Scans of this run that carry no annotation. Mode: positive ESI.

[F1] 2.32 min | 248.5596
INTERMEDIATE [8-33%]: 122.0725,129.0714,158.9900,169.1031,184.9692,203.0228,213.0010,213.0787,216.0820,219.0271,221.0295,237.0294,237.0829,238.0569,238.0757,244.9886,246.0494
DOMINANT [above 33% of base peak]: 151.0381

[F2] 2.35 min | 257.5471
DOMINANT [above 33% of base peak]: 98.9764,137.0221,151.0390,161.1346,177.0046,177.0522,184.9703,189.0581,202.9871,205.0528,219.0225,227.0716,229.0493,230.0507,243.0211,246.0408,246.0705,254.0472

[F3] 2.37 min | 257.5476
DOMINANT [above 33% of base peak]: 95.0482,158.9966,177.0084,177.0550,187.0397,191.0243,205.0515,213.0528,218.0267,222.0802,226.0553,227.0714,229.0480,234.9555,236.0631,244.0759,244.9945,252.9517

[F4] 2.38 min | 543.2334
MINOR [below 8%]: 145.0261,175.0751,178.0530,189.0552,205.1312,207.0642,289.0513,294.1122,336.1262,337.1243,339.1150,498.5144,507.4955,540.2238,541.2161
INTERMEDIATE [8-33%]: 160.0773,177.0552
DOMINANT [above 33% of base peak]: 543.2330

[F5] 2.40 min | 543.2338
MINOR [below 8%]: 121.1016,145.0297,160.0737,161.0783,175.0730,205.1322,207.0664,336.1237,337.1302,415.1440,498.4904,507.4982,518.9778,540.1774,541.6703
INTERMEDIATE [8-33%]: 177.0543,541.2262
DOMINANT [above 33% of base peak]: 543.2323

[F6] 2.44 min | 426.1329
MINOR [below 8%]: 123.1164,152.0157,159.0181,166.0846,176.0711,181.1192,204.0321,213.0337,219.0213,222.0424,224.0279,331.1249,408.1139
INTERMEDIATE [8-33%]: 221.0361,324.0735,380.0981
DOMINANT [above 33% of base peak]: 424.0911,426.1314

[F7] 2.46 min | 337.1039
MINOR [below 8%]: 109.0895,137.9933,173.0990,232.0718
INTERMEDIATE [8-33%]: 115.0280,134.9955,177.0530,181.0530,192.0666,208.0131,219.1752,260.0501,281.0446,294.9217,326.0634,330.1131,335.0604
DOMINANT [above 33% of base peak]: 337.1032

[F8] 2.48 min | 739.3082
INTERMEDIATE [8-33%]: 112.0501,145.1077,175.1432,177.0435,178.0566,207.0620,239.1146,244.0908,273.0709,287.0618,390.1685,513.1102,708.1389,721.3145,736.2635,737.2712,737.3290
DOMINANT [above 33% of base peak]: 739.3016

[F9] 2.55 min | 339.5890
INTERMEDIATE [8-33%]: 147.0481,153.0211,161.0075,177.0587,207.0940,213.0231,219.0258,243.0188,260.0680,273.0757,274.0800,285.1197,312.0535,319.0447,319.0881,337.1139,338.0612
DOMINANT [above 33% of base peak]: 328.0802

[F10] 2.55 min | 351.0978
MINOR [below 8%]: 112.9883,124.9918,161.0121,203.0218,219.0178,287.0450,291.0460,310.0735,329.0852,347.0444,349.1466
INTERMEDIATE [8-33%]: 147.0444,153.0184,237.0285,274.0782,319.0774
DOMINANT [above 33% of base peak]: 273.0757,328.0810

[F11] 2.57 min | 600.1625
INTERMEDIATE [8-33%]: 85.0271,147.0648,153.0162,219.0184,229.0868,263.1295,289.0495,331.1030,338.1164,347.0479,417.1693,447.0963,598.1996,598.3491
DOMINANT [above 33% of base peak]: 207.0694,273.0781,446.1041,600.1555

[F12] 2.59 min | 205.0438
INTERMEDIATE [8-33%]: 99.0784,119.0852,146.0683,147.0491,150.0413,158.9961,160.1175,163.0464,172.0344,175.0381,178.1013,182.0680,187.0629,191.0166,195.0069,197.0479
DOMINANT [above 33% of base peak]: 171.0504,205.0424

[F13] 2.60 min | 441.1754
MINOR [below 8%]: 83.0471,201.0601,231.1259,249.0569,303.1221,317.1139,318.1415,352.1352,423.0795
INTERMEDIATE [8-33%]: 127.0364,151.0423,175.0782,207.0660,273.0696,289.0491,397.1805,439.1906
DOMINANT [above 33% of base peak]: 441.1745

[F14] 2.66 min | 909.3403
MINOR [below 8%]: 85.0281,129.0524,147.0660,275.0812,419.1334,582.1851
INTERMEDIATE [8-33%]: 153.0172,274.0785,581.1855
DOMINANT [above 33% of base peak]: 273.0751

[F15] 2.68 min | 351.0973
INTERMEDIATE [8-33%]: 85.0278,129.0552,153.0191,219.0191,237.0269,246.0460,272.0636,274.0762,318.0633,327.0713,329.0299,340.0930
DOMINANT [above 33% of base peak]: 271.0604,273.0742,310.0703,319.0764,328.0807,347.0440

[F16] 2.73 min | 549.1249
INTERMEDIATE [8-33%]: 86.0947,118.0621,146.0641,232.1568,259.1394,270.1169,271.0599,295.1732,314.0786,372.2373,373.0968,383.1998,463.1316
DOMINANT [above 33% of base peak]: 188.1429,313.0707,343.0782,468.2130,549.1245

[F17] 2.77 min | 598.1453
MINOR [below 8%]: 129.0531,130.1243,207.0626,309.0072,327.0162,337.1048,346.0299,444.0916,471.0658,489.0681,580.1785,595.1612,595.2402
INTERMEDIATE [8-33%]: 272.0640,345.0323,363.0380,579.1772
DOMINANT [above 33% of base peak]: 271.0596

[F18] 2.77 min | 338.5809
MINOR [below 8%]: 80.0628,109.0275,161.0577,178.0581,179.0695,207.0834,233.1253,237.0338,250.0975,271.0531,309.7597,322.1059
INTERMEDIATE [8-33%]: 149.0578,309.0648,321.1026,327.0794
DOMINANT [above 33% of base peak]: 145.0282,177.0538

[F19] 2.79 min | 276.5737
INTERMEDIATE [8-33%]: 119.0470,124.9914,158.9927,161.0119,175.0408,177.0068,179.0229,185.0122,203.0245,208.0681,221.0331,222.0461,231.0541,234.9499,256.0600,266.0966
DOMINANT [above 33% of base peak]: 207.0659,265.0658

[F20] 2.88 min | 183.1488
MINOR [below 8%]: 98.9836,113.9597,128.0399,141.9607,155.8385,159.9669,170.9694,176.9721,177.9756
INTERMEDIATE [8-33%]: 97.9669,159.0404,174.0558,177.0516,181.0353
DOMINANT [above 33% of base peak]: 156.1378,183.1462

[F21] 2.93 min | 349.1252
MINOR [below 8%]: 93.0718,99.0783,126.9989,127.0416,150.0610,192.0434,245.2650,246.1104,263.0846,295.1079,297.0975,308.0550,320.0618,323.0534,327.0410,329.0959
INTERMEDIATE [8-33%]: 245.1156
DOMINANT [above 33% of base peak]: 349.1257

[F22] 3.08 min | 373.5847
MINOR [below 8%]: 154.0233,170.9964,215.0190,221.0326,225.0020,237.0275,261.0264,273.0355,317.0489,319.0746,327.1591,329.0316,347.0558
INTERMEDIATE [8-33%]: 147.0430,274.0788,365.0733
DOMINANT [above 33% of base peak]: 153.0179,273.0745

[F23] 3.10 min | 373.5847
MINOR [below 8%]: 129.0519,140.9852,158.9960,170.9947,171.0280,201.0109,219.0166,221.0271,291.0392,297.1141,311.0453,319.0788,347.0429
INTERMEDIATE [8-33%]: 147.0461,274.0819,365.0735
DOMINANT [above 33% of base peak]: 153.0176,273.0755

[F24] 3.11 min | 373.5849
MINOR [below 8%]: 214.0706,276.0504,297.0776
INTERMEDIATE [8-33%]: 129.0545,152.9856,154.0225,158.9986,170.9976,203.0175,221.0328,274.0790,319.0716,324.0439,327.1571,347.0623,365.0741
DOMINANT [above 33% of base peak]: 153.0180,273.0768

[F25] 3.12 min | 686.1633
INTERMEDIATE [8-33%]: 85.0277,147.0637,323.2592,331.0982,347.0458,377.0963,417.1044,645.1866,668.1989
DOMINANT [above 33% of base peak]: 129.0536,153.0172,207.0649,273.0751,295.0602,365.0554,373.1119,603.1799,667.1843

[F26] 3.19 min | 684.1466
MINOR [below 8%]: 681.2380
INTERMEDIATE [8-33%]: 147.0677,207.0666,271.0301,308.9987,345.0150,345.0372,363.0379,601.1567,611.1099,635.1177,643.1702,665.1640,666.1677,677.1479,684.1446
DOMINANT [above 33% of base peak]: 271.0608,293.0401

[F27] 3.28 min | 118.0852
INTERMEDIATE [8-33%]: 116.7164
DOMINANT [above 33% of base peak]: 118.0854

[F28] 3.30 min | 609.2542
MINOR [below 8%]: 145.0355,147.0426,176.0411,301.0703,305.2481,325.2772,349.1451,351.1074,370.1238
INTERMEDIATE [8-33%]: 175.0379,208.0706,369.1159
DOMINANT [above 33% of base peak]: 207.0646

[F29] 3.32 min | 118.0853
MINOR [below 8%]: 107.0111
INTERMEDIATE [8-33%]: 95.0281
DOMINANT [above 33% of base peak]: 118.0845

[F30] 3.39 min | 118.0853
MINOR [below 8%]: 103.9468
DOMINANT [above 33% of base peak]: 118.0874

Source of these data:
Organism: Citrus sinensis
Acquired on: maXis 4G
Preparation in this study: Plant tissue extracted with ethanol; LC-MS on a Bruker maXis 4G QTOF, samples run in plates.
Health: Non-Survivor
Material: Leaf
Genotype: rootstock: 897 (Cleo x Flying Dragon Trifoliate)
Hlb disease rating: 3
Strain: Ruby Red
Title: UCR citrus Valencia Citron 2D leaf mapping
